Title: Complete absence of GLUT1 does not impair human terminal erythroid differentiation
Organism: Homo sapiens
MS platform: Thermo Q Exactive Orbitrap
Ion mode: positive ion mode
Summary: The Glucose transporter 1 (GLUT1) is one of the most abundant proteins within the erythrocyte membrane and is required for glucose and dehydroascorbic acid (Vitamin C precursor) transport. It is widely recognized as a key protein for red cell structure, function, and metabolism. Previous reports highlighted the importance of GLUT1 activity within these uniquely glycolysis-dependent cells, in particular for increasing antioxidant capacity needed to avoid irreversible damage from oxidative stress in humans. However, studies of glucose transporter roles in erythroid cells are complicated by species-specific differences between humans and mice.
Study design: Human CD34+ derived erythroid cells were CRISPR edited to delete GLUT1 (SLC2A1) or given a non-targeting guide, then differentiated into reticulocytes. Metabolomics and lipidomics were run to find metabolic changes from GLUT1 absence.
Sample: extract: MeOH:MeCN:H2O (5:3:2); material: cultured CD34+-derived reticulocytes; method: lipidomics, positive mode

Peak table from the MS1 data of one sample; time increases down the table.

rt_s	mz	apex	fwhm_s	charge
54	409.343	1.2e5	7	1
54	233.054	7.3e4	44	-
54	285.290	7.1e4	5	-
54	235.050	3.1e4	46	-
54	202.129	1.8e4	40	-
54	243.119	1.8e4	33	-
54	183.098	1.5e4	20	-
54	1042.245	1.4e4	8	-
55	420.332	1.4e5	8	-
55	240.232	1.1e5	5	-
55	467.348	1.1e5	5	-
55	257.234	9.6e4	35	-
55	318.300	8.1e4	4	-
55	271.227	7.2e4	23	-
55	441.261	6.4e4	7	-
55	222.055	5.4e4	68	-
55	464.358	5.4e4	7	-
55	158.013	5.2e4	90	-
55	183.062	3.8e4	70	-
55	179.035	3.5e4	66	-
55	169.134	2.7e4	59	-
55	243.218	2.5e4	43	-
55	200.004	2.5e4	66	-
55	425.288	2.2e4	7	-
55	198.031	1.8e4	12	-
55	267.195	1.5e4	8	-
56	234.052	1.6e5	43	-
56	397.235	1.2e5	7	-
56	376.306	1.0e5	5	-
56	186.079	8.7e4	104	-
56	191.179	6.3e4	7	-
56	381.261	5.6e4	7	-
56	417.332	5.4e4	5	-
56	353.209	5.1e4	5	-
56	241.026	4.6e4	109	-
56	293.209	4.0e4	27	-
56	199.039	3.3e4	62	-
56	461.358	2.7e4	5	-
56	135.117	2.3e4	5	-
56	341.269	2.3e4	5	-
56	171.113	1.7e4	7	-
56	151.097	1.7e4	5	-
56	255.159	1.4e4	10	-
58	224.063	4.5e4	5	-
58	241.050	2.7e4	52	-
59	157.005	1.8e4	23	-
59	177.981	1.5e4	5	-
60	202.092	6.2e4	118	-
60	270.316	6.0e4	8	-
60	232.037	2.3e4	34	-
60	240.028	1.9e4	34	-
60	181.033	1.7e4	13	-
60	167.118	1.5e4	14	-
60	286.238	1.4e4	8	-
62	352.225	9.3e4	12	1
62	249.063	3.7e4	52	-
62	206.078	3.4e4	53	-
62	236.237	2.9e4	12	-
62	263.146	1.7e4	18	-
62	207.138	1.5e4	16	-
63	279.232	1.1e5	12	-
63	291.254	4.7e4	46	-
63	253.216	3.4e4	26	-
63	968.205	1.8e4	18	-
63	258.089	1.7e4	34	-
64	244.103	5.2e4	85	-
64	227.106	3.9e4	68	-
64	215.251	3.1e4	5	-
64	250.061	2.9e4	40	-
64	269.234	1.7e4	18	-
64	309.227	1.7e4	12	-
64	487.188	1.5e4	9	-
66	299.062	5.1e4	9	-
66	233.034	2.1e4	33	-
66	180.147	1.8e4	20	-
66	258.002	1.8e4	34	-
66	245.234	1.4e4	13	-
67	241.086	1.5e5	99	-
67	297.083	1.3e5	5	-
67	161.066	5.0e4	115	-
67	341.109	4.6e4	5	-
67	157.975	4.5e4	130	-
67	225.043	4.5e4	7	-
67	224.063	4.3e4	5	-
67	303.232	4.2e4	14	-
67	159.169	3.5e4	61	-
67	175.985	3.4e4	77	-
67	235.206	2.7e4	16	-
67	696.444	2.7e4	9	-
67	166.086	2.0e4	21	-
67	139.018	1.8e4	42	-
68	277.216	6.6e4	10	-
68	295.227	6.1e4	12	-
68	176.983	5.4e4	91	-
68	260.081	3.5e4	78	-
68	365.136	2.9e4	8	-
68	265.216	2.5e4	52	-
68	155.118	1.8e4	38	-
68	198.149	1.8e4	13	-
68	262.091	1.7e4	5	-
68	219.054	1.5e4	16	-
68	1041.246	1.5e4	14	-
68	185.129	1.4e4	16	-
69	235.170	6.3e4	8	-
69	183.010	4.4e4	129	-
69	1118.242	3.2e4	121	-
69	192.138	1.5e4	10	-
69	186.113	1.4e4	21	-
69	196.133	1.3e4	17	-
71	184.170	3.1e4	10	-
71	983.276	1.6e4	29	-
71	253.180	1.6e4	26	-
71	143.981	1.5e4	12	-
71	220.206	1.3e4	14	-
72	185.082	6.4e4	103	-
72	311.258	1.5e4	7	-
73	254.248	8.0e4	4	-
73	400.222	6.7e4	9	-
73	360.230	6.0e4	13	1
73	1057.282	1.9e4	46	-
73	245.227	1.6e4	9	-
73	157.097	1.5e4	20	-
75	262.253	1.7e5	13	1
75	335.125	8.2e4	26	-
75	221.154	6.8e4	8	-
75	351.099	5.9e4	39	-
75	366.240	4.6e4	10	-
75	546.320	3.6e4	7	-
75	416.197	2.6e4	8	-
75	449.338	1.7e4	17	-
76	489.390	1.4e5	5	-
76	469.293	1.4e5	5	-
76	290.269	6.4e4	103	-
76	314.147	2.9e4	39	-
76	478.281	1.7e4	16	-
77	445.364	1.8e5	5	-
77	317.115	1.7e5	7	1
77	219.211	1.6e5	5	-
77	205.086	1.5e5	40	-
77	425.266	1.3e5	5	-
77	297.243	7.4e4	30	-
77	484.385	5.2e4	5	-
77	223.097	4.5e4	9	-
77	401.338	4.1e4	7	-
77	192.074	2.7e4	12	-
77	187.144	1.4e4	9	-
79	337.274	1.4e5	5	-
79	361.274	1.2e5	5	-
79	550.278	1.2e5	14	1
79	267.172	1.1e5	5	-
79	440.359	6.0e4	5	-
79	265.144	3.5e4	57	-
79	514.338	3.4e4	8	-
79	239.128	2.5e4	38	-
79	305.247	2.5e4	13	-
79	337.213	2.1e4	13	-
79	237.221	1.9e4	43	-
79	183.138	1.4e4	9	-
80	632.171	1.4e5	38	1
80	248.065	6.1e4	46	-
80	288.253	4.3e4	59	-
80	172.976	4.3e4	78	-
80	177.043	3.9e4	86	-
80	281.174	3.5e4	10	-
80	185.117	3.3e4	67	-
80	199.076	2.5e4	65	-
80	192.007	2.3e4	40	-
80	720.410	2.0e4	12	-
80	382.272	1.9e4	16	-
80	174.031	1.9e4	13	-
80	487.188	1.8e4	9	-
80	225.185	1.7e4	37	-
80	218.024	1.6e4	12	-
80	197.129	1.6e4	21	-
80	399.228	1.5e4	21	-
81	398.327	1.7e5	4	-
81	231.039	4.8e4	44	-
81	190.012	4.6e4	48	-
81	201.002	3.5e4	77	-
81	507.286	2.3e4	22	-
81	1040.244	1.9e4	18	-
82	399.251	1.0e5	7	-
82	578.273	4.1e4	13	-
82	221.124	2.0e4	36	-
82	576.293	2.0e4	10	-
82	676.234	1.9e4	17	-
82	660.353	1.9e4	30	-
82	267.196	1.8e4	29	-
84	386.326	9.3e4	7	-
84	810.556	7.9e4	5	-
84	268.263	4.2e4	12	-
84	182.022	1.8e4	44	-
84	968.206	1.5e4	10	-
85	766.531	1.1e5	5	-
85	846.548	5.8e4	10	1
85	217.026	2.7e4	67	-
85	165.091	2.0e4	21	-
85	218.010	1.7e4	35	-
85	210.149	1.5e4	7	-
86	363.289	1.5e5	4	-
86	325.321	1.2e5	5	-
86	523.342	1.1e5	4	-
86	722.504	1.1e5	5	-
86	299.258	9.9e4	13	-
86	467.279	8.8e4	4	-
86	617.180	6.2e4	68	-
86	341.305	5.9e4	14	-
86	216.028	3.9e4	99	-
86	263.134	2.8e4	74	-
86	145.134	2.7e4	64	-
86	253.253	2.5e4	7	-
86	230.175	2.1e4	59	-
86	156.102	2.0e4	52	-
86	399.178	1.9e4	27	-
86	277.216	1.7e4	7	-
86	139.112	1.7e4	13	-
86	219.174	1.6e4	20	-
88	418.211	1.6e5	8	-
88	678.478	1.2e5	5	-
88	442.290	1.2e5	5	-
88	247.242	1.0e5	9	-
88	494.324	9.4e4	7	-
88	424.219	7.7e4	8	-
88	440.194	6.2e4	7	-
88	246.137	4.8e4	117	-
88	311.258	2.9e4	9	-
88	438.309	2.8e4	5	-
88	321.241	2.7e4	27	-
88	180.109	2.1e4	18	-
88	341.175	1.7e4	30	-
89	634.452	1.1e5	7	-
89	347.305	9.9e4	4	-
89	387.289	7.1e4	8	-
89	316.285	2.6e4	26	-
90	590.426	9.8e4	7	1
90	272.258	7.0e4	13	-
90	574.316	6.6e4	13	1
90	281.248	5.1e4	25	-
90	355.070	4.1e4	22	-
90	176.139	3.6e4	77	-
90	430.259	2.9e4	29	-
90	220.028	2.4e4	61	-
90	213.185	2.3e4	51	-
90	170.165	2.0e4	35	-
90	203.076	1.9e4	47	-
90	169.122	1.7e4	12	-
92	299.062	1.4e5	5	-
92	341.109	1.3e5	5	-
92	546.400	8.5e4	7	-
92	524.298	7.1e4	5	-
92	269.247	6.8e4	147	-
92	263.237	3.6e4	21	-
92	485.288	3.4e4	7	-
92	204.114	2.5e4	68	-
92	202.994	2.1e4	56	-
92	283.175	2.1e4	30	-
92	413.231	2.0e4	17	-
92	181.065	2.0e4	44	-
92	293.247	2.0e4	10	-
93	524.275	1.4e5	5	-
93	526.361	9.7e4	9	2
93	278.179	4.0e4	114	-
93	143.154	3.2e4	43	-
93	158.049	2.9e4	78	-
93	228.220	2.7e4	40	-
93	255.195	2.6e4	64	-
93	299.164	2.4e4	18	-
93	262.150	2.0e4	39	-
93	178.123	1.9e4	8	-
93	293.211	1.7e4	12	-
94	389.305	9.4e4	5	-
94	578.309	8.3e4	10	-
94	1051.714	8.1e4	8	1
94	458.348	6.4e4	5	-
94	403.231	6.0e4	5	-
94	622.335	4.3e4	5	-
94	369.125	4.2e4	23	-
94	688.520	3.9e4	7	-
94	490.316	3.7e4	27	-
94	199.169	3.5e4	83	-
94	205.110	3.5e4	125	-
94	318.300	3.1e4	30	-
94	240.269	3.1e4	7	-
94	406.272	3.0e4	8	-
94	268.104	2.1e4	8	-
94	197.154	2.1e4	52	-
94	152.107	1.9e4	47	-
94	265.253	1.9e4	13	-
94	220.170	1.8e4	27	-
96	616.177	1.5e5	68	-
96	280.261	8.0e4	7	-
96	353.353	7.6e4	7	-
96	511.304	6.6e4	5	-
96	644.494	6.4e4	9	-
96	493.293	5.8e4	4	-
96	642.342	5.6e4	16	1
96	574.352	5.4e4	5	-
96	175.001	2.3e4	53	-
96	1054.296	2.1e4	9	-
96	184.170	1.8e4	18	-
97	478.293	1.7e5	7	1
97	450.358	9.3e4	5	-
97	600.468	7.8e4	8	-
97	394.272	5.9e4	13	-
97	468.346	5.5e4	5	-
97	404.254	4.8e4	9	-
97	283.227	3.0e4	43	-
97	445.120	2.5e4	55	-
97	223.133	1.7e4	12	-
98	300.290	1.6e5	5	-
98	556.442	1.1e5	9	1
98	267.123	9.3e4	6	-
98	570.356	4.3e4	9	-
99	548.318	1.6e5	6	2
99	512.416	1.5e5	9	1
99	1095.628	9.2e4	5	-
99	241.180	2.1e4	52	-
101	468.390	1.7e5	9	1
101	415.321	1.3e5	5	-
101	662.366	6.2e4	5	-
101	489.318	3.3e4	5	-
101	141.091	2.3e4	69	-
101	197.022	2.1e4	57	-
102	313.321	1.7e5	4	-
102	424.363	1.4e5	12	1
102	402.358	1.4e5	6	-
102	508.340	7.8e4	8	-
102	666.361	7.0e4	6	-
102	249.205	6.9e4	53	-
102	702.399	4.8e4	18	-
102	682.390	4.8e4	5	-
102	218.070	4.2e4	79	-
102	674.218	3.9e4	21	-
102	1178.209	3.3e4	82	-
102	445.292	3.0e4	16	-
102	239.201	1.9e4	56	-
103	813.520	1.2e5	5	-
103	750.525	1.0e5	5	-
103	228.232	7.2e4	68	-
103	658.510	5.9e4	13	1
103	363.310	5.5e4	5	-
103	463.317	4.7e4	25	-
103	408.362	4.4e4	18	-
103	571.461	4.1e4	12	-
103	702.536	4.0e4	9	-
103	355.288	2.6e4	73	-
103	906.259	2.3e4	70	-
103	419.315	2.3e4	29	-
103	474.270	2.3e4	16	-
105	614.484	9.7e4	13	1
105	375.767	9.1e4	5	-
105	380.337	5.6e4	9	-
105	676.417	3.2e4	7	-
105	171.102	3.0e4	78	-
105	137.096	2.6e4	65	-
105	200.096	2.4e4	55	-
106	339.289	1.6e5	8	-
106	620.392	1.2e5	10	-
106	560.312	8.8e4	7	-
106	692.449	7.7e4	7	-
106	580.325	6.9e4	9	-
106	762.455	4.5e4	5	-
106	706.393	4.2e4	8	-
106	319.284	3.9e4	7	-
106	503.334	2.9e4	14	-
106	201.063	2.8e4	78	-
106	223.169	2.6e4	76	-
106	405.260	2.2e4	27	-
106	213.185	2.1e4	8	-
106	507.286	2.1e4	14	-
107	346.331	1.7e5	4	-
107	572.371	1.7e5	5	-
107	251.047	1.4e5	10	-
107	570.457	1.4e5	12	-
107	690.433	1.3e5	7	-
107	636.387	6.5e4	10	-
107	286.310	4.8e4	8	-
107	311.104	4.4e4	12	-
107	421.225	4.1e4	8	-
107	309.227	2.0e4	37	-
109	706.453	1.4e5	12	1
109	720.407	1.1e5	5	-
109	650.366	8.0e4	5	-
109	285.242	3.7e4	51	-
110	508.304	1.5e5	7	-
110	634.408	1.2e5	4	-
110	341.109	1.1e5	8	-
110	336.326	1.0e5	5	-
110	664.382	9.6e4	5	-
110	303.232	9.6e4	4	-
110	237.112	8.2e4	7	-
110	459.307	3.1e4	14	-
110	283.175	2.3e4	18	-
111	548.371	1.5e5	7	-
111	583.377	9.9e4	5	2
111	704.448	6.8e4	7	-
111	408.287	5.4e4	23	-
111	251.185	2.1e4	64	-
111	435.380	2.1e4	8	-
113	1123.659	1.6e5	5	-
